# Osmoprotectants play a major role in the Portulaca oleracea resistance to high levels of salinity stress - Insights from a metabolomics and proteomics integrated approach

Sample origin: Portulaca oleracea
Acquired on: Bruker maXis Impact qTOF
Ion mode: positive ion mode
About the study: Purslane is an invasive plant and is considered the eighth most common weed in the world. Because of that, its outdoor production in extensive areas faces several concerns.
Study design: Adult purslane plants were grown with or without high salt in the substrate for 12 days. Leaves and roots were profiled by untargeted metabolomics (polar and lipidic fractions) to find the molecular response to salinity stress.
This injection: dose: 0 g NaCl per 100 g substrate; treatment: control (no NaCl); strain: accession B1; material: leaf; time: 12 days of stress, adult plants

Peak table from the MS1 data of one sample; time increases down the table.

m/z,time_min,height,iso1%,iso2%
719.856,10.71,8.5e2,-,-
661.814,10.72,1.2e3,-,-
406.329,10.72,8.0e2,-,-
509.849,10.73,1.2e3,-,-
817.262,10.73,9.0e2,-,-
681.493,10.74,1.2e3,-,-
739.537,10.74,1.2e3,-,-
758.554,10.75,1.3e3,-,-
894.317,10.75,8.6e2,-,-
558.250,10.75,7.8e2,-,-
471.796,10.77,1.6e3,-,-
1041.743,10.78,8.4e2,-,-
315.156,10.79,8.8e2,-,-
290.182,10.79,7.8e2,-,-
306.894,10.81,1.2e3,-,-
739.537,10.81,9.9e2,-,-
1013.225,10.82,1.0e3,-,-
954.685,10.82,8.4e2,-,-
925.662,10.83,1.2e3,58,-
959.965,10.84,9.0e2,-,-
359.315,10.84,7.8e2,-,-
486.306,10.85,1.1e3,-,-
430.912,10.86,1.3e3,-,-
722.516,10.86,1.0e3,-,-
867.620,10.87,1.0e3,-,-
339.345,10.88,1.2e3,-,-
310.202,10.88,1.0e3,-,-
984.205,10.88,9.0e2,-,-
549.406,10.88,8.8e2,-,-
299.258,10.88,8.2e2,-,-
661.815,10.88,7.9e2,-,-
345.133,10.90,1.6e3,-,-
664.466,10.90,8.9e2,-,-
1041.747,10.90,8.5e2,-,-
780.557,10.91,1.0e3,73,-
505.854,10.91,8.5e2,-,-
327.078,10.91,1.1e3,-,-
360.324,10.93,8.9e2,-,-
720.190,10.93,8.6e2,-,-
700.509,10.94,1.0e3,-,-
